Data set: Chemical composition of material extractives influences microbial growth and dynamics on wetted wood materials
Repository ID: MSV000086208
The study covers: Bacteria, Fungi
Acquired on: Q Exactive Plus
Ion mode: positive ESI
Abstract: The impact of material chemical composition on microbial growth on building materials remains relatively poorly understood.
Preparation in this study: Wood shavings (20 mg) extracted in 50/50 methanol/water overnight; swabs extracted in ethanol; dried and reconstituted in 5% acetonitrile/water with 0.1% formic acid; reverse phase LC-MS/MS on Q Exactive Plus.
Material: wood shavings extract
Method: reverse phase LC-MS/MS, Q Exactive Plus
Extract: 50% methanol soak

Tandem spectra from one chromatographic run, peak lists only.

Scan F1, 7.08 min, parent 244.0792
mass_to_charge: [84.0441, 100.0676, 107.0490, 108.0524, 109.0547, 133.0645, 134.0680, 135.0708, 161.0598, 162.0627, 163.0647, 177.0546, 179.0589, 207.0552, 219.1483]
i: [39, 48, 999, 440, 285, 395, 105, 192, 421, 190, 546, 62, 162, 57, 57]

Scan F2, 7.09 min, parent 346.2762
mass_to_charge: [75.0261, 89.0415, 93.0365, 117.0729, 230.2114, 242.2292, 286.2194, 287.2221, 304.2298, 305.2327]
i: [999, 48, 79, 143, 54, 53, 619, 67, 254, 35]

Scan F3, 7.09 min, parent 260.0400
mass_to_charge: [107.0489, 108.0523, 133.0646, 134.0679, 161.0595, 162.0628, 163.0647, 170.0490, 177.0543, 178.0578, 179.0589, 188.0424, 195.0645, 196.0682, 205.0489, 206.0526, 207.0545, 224.0635]
i: [568, 660, 81, 136, 236, 796, 82, 27, 111, 432, 61, 46, 43, 129, 124, 999, 210, 65]

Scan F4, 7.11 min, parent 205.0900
mass_to_charge: [105.0697, 133.0646, 134.0679, 143.0495, 159.0437, 161.0594, 162.0631, 177.0545, 187.0387]
i: [58, 769, 59, 37, 60, 999, 82, 87, 149]

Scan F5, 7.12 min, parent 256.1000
mass_to_charge: [91.0541, 95.0490, 107.0490, 119.0490, 121.0285, 123.0439, 135.0439, 147.0440, 163.0390, 163.0753, 211.0749, 229.0856, 239.0701]
i: [30, 155, 409, 724, 26, 999, 376, 140, 48, 29, 54, 253, 101]

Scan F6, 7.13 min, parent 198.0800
mass_to_charge: [69.0699, 73.0283, 107.0491, 125.0595, 126.0629, 151.0387, 152.0421, 179.0699, 180.0732, 181.0491, 181.0834]
i: [24, 80, 31, 195, 38, 461, 81, 216, 66, 999, 24]

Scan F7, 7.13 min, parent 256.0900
mass_to_charge: [95.0491, 107.0491, 119.0491, 121.0280, 123.0439, 135.0440, 147.0439, 163.0388, 163.0751, 183.0804, 211.0753, 227.0696, 229.0856, 239.0700]
i: [162, 371, 752, 32, 999, 359, 146, 48, 51, 32, 48, 27, 288, 92]

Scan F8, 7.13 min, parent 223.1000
mass_to_charge: [105.0696, 133.0646, 134.0679, 149.0233, 159.0438, 161.0595, 162.0632, 177.0544, 187.0388, 205.0493]
i: [25, 516, 25, 48, 32, 999, 64, 134, 101, 215]

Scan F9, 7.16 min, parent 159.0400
mass_to_charge: [72.9370, 74.0420, 75.0260, 81.0333, 92.0524, 93.0366, 95.0853, 97.9686, 102.0912, 103.0541, 113.0957, 113.9635, 117.0726, 118.0317, 127.0388, 131.0490, 131.1181, 136.0421, 141.0179, 141.9586, 149.0599, 159.0438]
i: [64, 128, 616, 64, 506, 27, 119, 54, 24, 51, 24, 360, 30, 999, 135, 208, 22, 159, 26, 29, 20, 422]

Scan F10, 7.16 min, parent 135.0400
mass_to_charge: [59.0493, 73.0647, 74.0679, 75.0261, 89.0595, 107.0488, 117.0908, 118.0315, 135.0438]
i: [44, 999, 33, 37, 232, 35, 28, 54, 39]

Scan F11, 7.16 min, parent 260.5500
mass_to_charge: [107.0490, 108.0523, 109.0546, 133.0647, 134.0682, 151.0755, 161.0596, 162.0631, 163.0653, 170.0485, 177.0545, 178.0576, 179.0585, 184.0468, 195.0645, 197.0704, 205.0494, 206.0530, 207.0330, 207.0541, 208.0568, 237.0063]
i: [813, 281, 182, 365, 73, 84, 515, 184, 525, 236, 297, 84, 297, 79, 76, 165, 296, 89, 143, 999, 120, 87]

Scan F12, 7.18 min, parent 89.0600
mass_to_charge: [61.0284, 70.0649, 72.0442, 79.0592, 89.0596]
i: [676, 293, 999, 129, 139]

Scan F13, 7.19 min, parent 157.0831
mass_to_charge: [55.0544, 56.9648, 69.0698, 75.0258, 81.0697, 83.0490, 83.0852, 93.0697, 95.0852, 97.0281, 97.0646, 97.1011, 106.9917, 111.0802, 111.9683, 113.0248, 115.9637, 121.1010, 125.0233, 139.0746, 139.1116, 157.0834]
i: [56, 92, 496, 205, 194, 66, 72, 295, 113, 89, 323, 118, 67, 266, 65, 75, 316, 286, 71, 64, 310, 999]

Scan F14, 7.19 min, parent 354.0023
mass_to_charge: [114.0911, 117.0923, 143.0333, 271.9770, 289.9884, 307.9975, 326.0028]
i: [999, 45, 51, 269, 111, 251, 60]

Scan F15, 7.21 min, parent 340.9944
mass_to_charge: [100.1116, 107.0492, 109.1185, 140.8301, 147.0182, 180.9956, 207.0095, 208.9892, 223.0049, 248.0591, 251.0002]
i: [164, 50, 40, 42, 42, 80, 256, 88, 999, 57, 271]

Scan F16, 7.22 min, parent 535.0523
mass_to_charge: [149.0233, 161.9758, 178.9788, 179.9868, 187.9921, 194.9738, 206.0023, 207.0063, 208.9896, 223.0050, 224.0127, 249.9914, 250.9998, 265.0155, 293.0108, 294.9886, 298.0647, 313.0513, 341.0475, 369.0417, 383.0572, 411.0533]
i: [112, 100, 170, 151, 98, 88, 843, 151, 130, 468, 128, 259, 999, 232, 143, 106, 168, 118, 147, 230, 251, 101]

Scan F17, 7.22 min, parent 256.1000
mass_to_charge: [95.0490, 105.0331, 107.0491, 111.0438, 119.0490, 123.0439, 135.0439, 147.0442, 149.0590, 153.0543, 163.0389, 163.0751, 197.0607, 229.0854, 239.0701]
i: [128, 25, 389, 25, 643, 999, 327, 126, 28, 20, 32, 104, 22, 517, 117]

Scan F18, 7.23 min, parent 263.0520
mass_to_charge: [52.9430, 53.0235, 133.0645, 159.0432, 161.0596, 177.0545, 187.0401, 205.0497, 212.9686, 263.0526]
i: [21, 21, 461, 29, 999, 268, 43, 321, 28, 459]

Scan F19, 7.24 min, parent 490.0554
mass_to_charge: [55.9345, 161.9755, 178.9776, 179.9864, 181.9664, 191.9849, 193.7871, 206.0022, 249.9919, 298.0652, 303.8432]
i: [67, 110, 97, 159, 115, 79, 63, 999, 257, 249, 77]

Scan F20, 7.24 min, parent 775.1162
mass_to_charge: [161.9765, 178.9789, 179.9870, 181.9663, 191.9871, 206.0020, 219.9826, 223.0046, 224.0120, 249.9913, 250.9996, 265.0156, 293.0103, 294.9896, 298.0663, 312.9989, 313.0513, 341.0457, 354.0542, 369.0414, 383.0569, 411.0522]
i: [128, 189, 232, 146, 150, 863, 129, 431, 139, 646, 999, 410, 467, 380, 152, 155, 172, 309, 145, 277, 412, 480]

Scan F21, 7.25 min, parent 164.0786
mass_to_charge: [55.0543, 57.0699, 59.0491, 69.0334, 73.0282, 75.0260, 87.0441, 89.0598, 91.0541, 103.0543, 103.0756, 105.0334, 106.0366, 117.0696, 121.0646, 131.0490, 133.0287, 135.0432, 135.0704, 145.0648, 146.0688, 147.0442]
i: [72, 307, 60, 84, 72, 63, 57, 447, 79, 70, 74, 999, 113, 100, 305, 123, 88, 74, 69, 328, 68, 214]

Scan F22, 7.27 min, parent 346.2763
mass_to_charge: [75.0261, 76.0256, 89.0415, 93.0365, 117.0731, 137.0597, 230.2122, 242.2294, 286.2194, 287.2225, 304.2306, 305.2314]
i: [999, 24, 27, 103, 194, 96, 28, 61, 626, 63, 291, 28]

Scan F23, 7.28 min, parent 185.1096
mass_to_charge: [69.0447, 75.0260, 81.0698, 84.9596, 93.0699, 97.0649, 98.9614, 99.9692, 107.0855, 109.0653, 109.1011, 114.9566, 115.9639, 117.9799, 121.1013, 123.1170, 139.1120, 143.0634, 143.9590, 149.1326, 167.0988, 185.1106]
i: [511, 648, 163, 999, 356, 142, 296, 888, 508, 144, 149, 264, 166, 460, 261, 142, 161, 856, 156, 280, 681, 489]

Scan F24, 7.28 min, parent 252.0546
mass_to_charge: [59.0493, 95.0857, 98.9843, 101.0595, 107.0493, 120.0570, 121.0604, 133.0638, 149.0234, 150.0266, 152.0472, 163.0754, 177.0544, 191.0554, 203.0332]
i: [113, 87, 62, 53, 75, 999, 115, 64, 887, 91, 116, 141, 121, 62, 111]

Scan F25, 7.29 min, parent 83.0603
mass_to_charge: [55.0544, 63.9269, 83.0602]
i: [119, 26, 999]

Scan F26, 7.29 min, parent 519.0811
mass_to_charge: [98.9751, 149.0237, 149.0452, 207.0333, 217.0177, 218.9972, 235.0275, 237.0059, 253.0391, 279.0170, 281.0522, 297.0298, 299.0616]
i: [104, 82, 115, 342, 421, 325, 999, 648, 295, 145, 317, 106, 114]

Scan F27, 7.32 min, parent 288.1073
mass_to_charge: [69.0697, 91.0541, 95.0489, 107.0495, 111.1164, 119.0855, 123.0438, 133.0646, 167.0341, 177.0548, 181.0645, 193.0490, 203.0336, 207.0653, 209.0593, 213.0909, 214.0945, 223.0053, 227.0698, 235.0604, 241.0853, 242.0894]
i: [275, 266, 370, 509, 155, 820, 721, 338, 270, 410, 522, 718, 745, 282, 931, 999, 295, 473, 154, 704, 686, 158]

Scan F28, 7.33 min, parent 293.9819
mass_to_charge: [111.0073, 115.0390, 129.0182, 157.0494, 201.0907]
i: [29, 224, 192, 999, 20]

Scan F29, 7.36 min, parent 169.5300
mass_to_charge: [81.0696, 93.0698, 96.9608, 104.0197, 107.0491, 107.0855, 107.9596, 109.0283, 109.0645, 109.1010, 113.0252, 123.0441, 123.1168, 126.0144, 126.0311, 128.9504, 133.1011, 139.0388, 141.0545, 151.0388, 151.1115, 152.0428]
i: [132, 211, 85, 69, 61, 222, 60, 313, 84, 87, 105, 91, 166, 68, 109, 258, 129, 70, 539, 999, 87, 113]

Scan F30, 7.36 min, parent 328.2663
mass_to_charge: [75.0260, 88.0755, 98.9840, 117.0729, 133.0645, 265.0287, 283.0403, 286.2182, 304.2289]
i: [805, 196, 999, 69, 32, 149, 241, 69, 42]

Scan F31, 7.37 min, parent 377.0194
mass_to_charge: [107.0494, 136.8897, 137.0597, 155.9743, 167.0697, 178.9797, 180.9943, 188.9993, 190.9798, 194.9735, 208.9895, 223.0049, 223.0257, 232.0056, 246.0210, 251.0002, 253.2570, 271.9774, 274.0154, 289.9879, 307.2788, 307.9978]
i: [55, 31, 37, 32, 32, 34, 51, 35, 122, 36, 189, 999, 50, 207, 49, 555, 34, 48, 734, 50, 34, 56]

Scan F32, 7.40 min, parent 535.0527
mass_to_charge: [161.9765, 178.9792, 179.9863, 181.9658, 187.9922, 190.9794, 195.9809, 206.0023, 207.0062, 208.9900, 223.0050, 249.9912, 250.9998, 265.0159, 293.0103, 294.9905, 298.0655, 313.0529, 341.0470, 369.0405, 383.0568, 411.0549]
i: [118, 187, 150, 74, 98, 85, 75, 705, 165, 101, 468, 208, 999, 225, 154, 109, 138, 122, 120, 260, 268, 127]

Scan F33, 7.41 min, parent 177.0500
mass_to_charge: [75.0258, 81.0334, 96.9608, 105.0698, 107.0489, 113.9637, 117.9346, 118.0318, 128.9505, 131.0490, 133.0647, 149.0231, 149.0593, 150.0266, 159.0441]
i: [58, 24, 75, 41, 113, 47, 23, 83, 63, 32, 131, 999, 103, 47, 46]

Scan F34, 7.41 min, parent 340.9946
mass_to_charge: [107.0490, 113.1152, 166.9791, 167.1068, 170.9980, 177.0548, 178.9795, 179.9870, 180.9939, 190.9795, 192.9949, 194.9745, 204.9962, 206.9742, 207.0107, 208.0142, 208.9901, 223.0047, 224.0084, 232.9895, 251.0006, 276.9792]
i: [82, 37, 42, 58, 37, 57, 164, 37, 40, 84, 71, 53, 45, 80, 246, 43, 203, 999, 61, 53, 471, 144]

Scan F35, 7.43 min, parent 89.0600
mass_to_charge: [50.9166, 61.0285, 62.9620, 70.0651, 72.0443, 72.0806, 77.1011, 80.0416, 89.0595]
i: [140, 754, 161, 853, 999, 210, 160, 154, 173]

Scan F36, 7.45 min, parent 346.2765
mass_to_charge: [75.0260, 76.0253, 89.0415, 93.0365, 117.0728, 137.0597, 230.2117, 242.2308, 286.2192, 287.2219, 304.2295]
i: [999, 21, 49, 78, 158, 67, 24, 55, 596, 72, 277]

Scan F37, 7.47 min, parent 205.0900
mass_to_charge: [57.0700, 96.9607, 105.0697, 131.0488, 133.0645, 134.0678, 143.0491, 145.9294, 149.0231, 159.0437, 161.0593, 162.0625, 163.9400, 177.0540, 187.0385]
i: [23, 21, 62, 21, 849, 47, 38, 51, 147, 65, 999, 75, 47, 92, 172]

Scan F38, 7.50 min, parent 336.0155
mass_to_charge: [56.9577, 80.0350, 105.9618, 107.0490, 129.8528, 149.0241, 155.9734, 178.9789, 180.9949, 188.9997, 190.9786, 206.9729, 208.9893, 223.0052, 223.9772, 232.0057, 251.0002, 274.0160]
i: [39, 46, 47, 204, 53, 65, 59, 340, 102, 68, 62, 593, 546, 999, 50, 204, 442, 286]

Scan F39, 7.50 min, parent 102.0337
mass_to_charge: [55.0543, 56.9650, 57.0697, 58.0651, 59.0492, 59.0604, 60.0445, 61.0074, 61.0398, 70.0125, 70.9803, 72.0804, 73.0282, 74.0598, 74.0963, 75.9399, 79.0178, 83.0488, 84.9594, 85.0283]
i: [172, 999, 23, 157, 45, 24, 57, 311, 97, 483, 45, 27, 39, 141, 417, 23, 201, 120, 56, 58]

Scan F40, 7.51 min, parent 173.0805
mass_to_charge: [67.0541, 81.0699, 83.0490, 89.9400, 95.0853, 104.0084, 108.9616, 109.0647, 109.1009, 111.0438, 113.9403, 113.9632, 122.0192, 126.9719, 130.9665, 131.9297, 131.9508, 132.0034, 150.0142, 155.0700, 155.1058, 173.0796]
i: [192, 50, 39, 37, 97, 231, 48, 36, 299, 51, 114, 51, 146, 40, 243, 61, 43, 999, 159, 144, 35, 391]

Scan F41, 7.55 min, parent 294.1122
mass_to_charge: [105.0176, 111.0071, 115.0389, 129.0179, 133.0488, 157.0493, 201.0900, 217.0157, 276.1329, 294.1120]
i: [22, 30, 261, 191, 22, 999, 28, 22, 23, 426]

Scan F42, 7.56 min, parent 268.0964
mass_to_charge: [64.0422, 69.0866, 98.9837, 107.0488, 133.0643, 147.0436, 149.0234, 161.0599, 161.0961, 173.0221, 177.0543, 177.0907, 179.0699, 195.1013, 203.0697, 205.0497, 207.0647, 223.0046, 241.0858, 249.1104, 252.0647, 268.0963]
i: [9, 8, 66, 23, 20, 14, 14, 43, 12, 12, 41, 61, 47, 113, 12, 13, 12, 44, 11, 14, 44, 999]

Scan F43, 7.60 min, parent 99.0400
mass_to_charge: [55.0545, 56.9650, 61.0074, 70.0125, 70.9806, 71.0489, 72.9371, 77.9988, 78.9989, 79.0178, 79.0542, 81.0698, 83.0854, 87.0035, 88.0040, 90.9477, 99.0440]
i: [138, 999, 232, 401, 45, 152, 287, 35, 67, 137, 76, 509, 220, 53, 60, 39, 615]

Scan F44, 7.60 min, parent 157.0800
mass_to_charge: [55.0544, 56.9650, 69.0699, 74.9374, 75.0260, 78.9969, 81.0696, 93.0698, 95.0490, 95.0854, 97.0646, 97.1009, 102.0913, 106.9916, 111.0803, 111.9683, 113.9635, 114.9644, 115.9639, 121.1010, 139.1115, 157.0834]
i: [87, 255, 201, 204, 143, 171, 131, 122, 41, 93, 143, 52, 53, 184, 53, 166, 116, 42, 851, 99, 107, 999]

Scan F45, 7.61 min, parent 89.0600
mass_to_charge: [54.0394, 56.9648, 61.0286, 61.0725, 66.0942, 70.0650, 72.0443, 72.0806, 81.9946, 85.8929, 85.8987, 89.0596]
i: [93, 595, 773, 102, 89, 566, 999, 264, 101, 107, 97, 212]

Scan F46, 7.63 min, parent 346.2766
mass_to_charge: [75.0260, 89.0415, 93.0366, 98.9837, 117.0730, 137.0597, 230.2119, 242.2302, 286.2192, 287.2209, 304.2303, 305.2305]
i: [999, 49, 85, 21, 140, 61, 46, 57, 621, 28, 273, 22]

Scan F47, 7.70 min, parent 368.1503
mass_to_charge: [137.0594, 147.0446, 167.0706, 194.1554, 207.0657, 255.0652, 287.0907, 315.0852, 368.1487]
i: [182, 69, 54, 52, 73, 57, 211, 82, 999]

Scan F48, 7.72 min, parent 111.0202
mass_to_charge: [55.0542, 56.9650, 61.0074, 68.9934, 69.0698, 70.0126, 72.9371, 77.0202, 77.9987, 78.9989, 79.0177, 79.9963, 83.9966, 86.0254, 87.0040, 88.0041, 89.0017, 90.9475, 93.0696, 97.9531, 98.9611, 100.9565]
i: [36, 791, 754, 44, 142, 999, 300, 36, 175, 372, 320, 98, 93, 46, 233, 545, 169, 38, 89, 36, 85, 47]

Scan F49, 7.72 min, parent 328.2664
mass_to_charge: [75.0260, 93.0367, 98.9840, 104.0169, 117.0725, 137.0600, 179.0703, 233.0352, 286.2203, 304.2323]
i: [721, 46, 999, 28, 35, 38, 46, 41, 119, 36]

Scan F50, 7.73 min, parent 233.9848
mass_to_charge: [83.0489, 100.1120, 101.0597, 111.0440, 155.0701, 173.0808, 189.0207, 199.0961, 207.0307, 217.1068]
i: [63, 87, 55, 197, 301, 523, 98, 99, 26, 999]

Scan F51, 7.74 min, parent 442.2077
mass_to_charge: [123.0439, 133.0644, 137.0596, 143.0566, 161.0596, 167.0700, 175.0752, 177.0908, 179.0697, 191.0702, 193.0856, 205.0856, 207.0656, 209.0786, 229.7602, 235.0962, 251.8223, 264.9297, 401.6921]
i: [60, 100, 55, 49, 62, 382, 70, 254, 365, 91, 999, 395, 89, 54, 55, 253, 55, 51, 62]

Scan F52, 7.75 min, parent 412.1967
mass_to_charge: [55.9182, 69.9360, 137.0595, 161.0592, 163.0749, 175.0750, 179.0696, 189.0913, 205.0856, 207.1026, 217.0862, 235.0963, 285.1091, 297.1117, 343.6502]
i: [44, 50, 999, 62, 589, 317, 133, 90, 220, 63, 115, 439, 64, 88, 57]

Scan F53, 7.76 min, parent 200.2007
mass_to_charge: [55.9346, 69.0699, 70.9579, 74.0962, 89.9399, 96.9608, 107.9503, 113.9636, 114.9714, 117.9347, 124.9671, 128.9505, 135.9453, 137.9640, 141.9586, 155.9745, 158.9609, 159.9461, 169.0133, 181.0497, 182.0524, 200.2008]
i: [198, 192, 160, 61, 111, 997, 137, 285, 307, 396, 63, 999, 254, 274, 122, 83, 304, 131, 61, 137, 134, 250]

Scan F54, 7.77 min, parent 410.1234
mass_to_charge: [50.9607, 137.0596, 151.0390, 161.0603, 162.0678, 191.0679, 209.0607, 213.0907, 236.9343, 241.0858, 243.0652, 269.0812, 309.1115]
i: [24, 657, 299, 46, 41, 39, 35, 77, 37, 466, 999, 44, 37]

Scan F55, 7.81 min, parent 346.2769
mass_to_charge: [75.0260, 89.0415, 93.0365, 117.0729, 137.0597, 242.2299, 286.2191, 287.2216, 304.2295]
i: [999, 46, 87, 151, 95, 50, 638, 61, 229]

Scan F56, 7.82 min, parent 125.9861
mass_to_charge: [53.0024, 57.0338, 67.0541, 67.9348, 69.0335, 71.0491, 79.0540, 81.0334, 81.0697, 83.0491, 84.9373, 84.9595, 85.0282, 85.0643, 85.9452, 99.0439, 107.0857, 108.9614, 109.0283, 109.0646, 109.1007, 111.0207]
i: [58, 228, 122, 127, 57, 38, 148, 131, 383, 37, 36, 473, 328, 39, 99, 999, 39, 63, 111, 150, 187, 54]

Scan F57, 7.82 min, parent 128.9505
mass_to_charge: [55.0545, 57.0701, 59.0493, 69.0698, 70.9418, 71.0490, 73.0648, 77.0008, 83.0489, 83.0854, 84.0442, 84.0807, 88.0754, 88.1118, 89.0595, 100.0750, 101.0599, 111.0433, 111.0802, 111.9683, 112.0762, 112.9665]
i: [686, 42, 95, 607, 81, 408, 42, 50, 94, 999, 337, 539, 283, 53, 286, 49, 67, 47, 256, 429, 50, 92]

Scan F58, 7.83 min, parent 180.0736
mass_to_charge: [56.9648, 89.0596, 95.9733, 96.9718, 98.9609, 105.0335, 111.9682, 112.9665, 116.9714, 121.0644, 123.0435, 125.0595, 137.0597, 139.9629, 139.9878, 140.9508, 140.9617, 149.0227, 153.0545, 163.0389, 166.0260, 166.0623]
i: [209, 86, 350, 345, 237, 212, 999, 233, 103, 91, 94, 260, 85, 357, 153, 298, 270, 245, 182, 213, 174, 100]

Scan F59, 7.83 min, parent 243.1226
mass_to_charge: [91.0542, 93.0698, 99.9733, 107.0490, 108.0523, 121.0647, 123.0435, 137.8383, 140.0471, 141.9586, 153.0547, 155.0697, 165.0545, 167.0701, 179.0703, 181.0500, 181.0857, 184.0728, 197.0798, 201.0547, 225.0697, 243.1196]
i: [59, 41, 39, 81, 75, 63, 51, 48, 47, 61, 300, 46, 70, 58, 276, 72, 999, 837, 49, 47, 47, 71]

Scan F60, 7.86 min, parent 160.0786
mass_to_charge: [56.9424, 72.9370, 74.0420, 75.0260, 76.0254, 92.0525, 93.0366, 95.0852, 97.9686, 99.0437, 101.0594, 113.9635, 117.0715, 118.0316, 127.0387, 127.9790, 128.0421, 128.9505, 133.0644, 136.0422, 141.9585, 160.0781]
i: [64, 104, 127, 656, 28, 554, 50, 29, 207, 49, 29, 842, 37, 999, 292, 42, 38, 28, 163, 159, 97, 35]
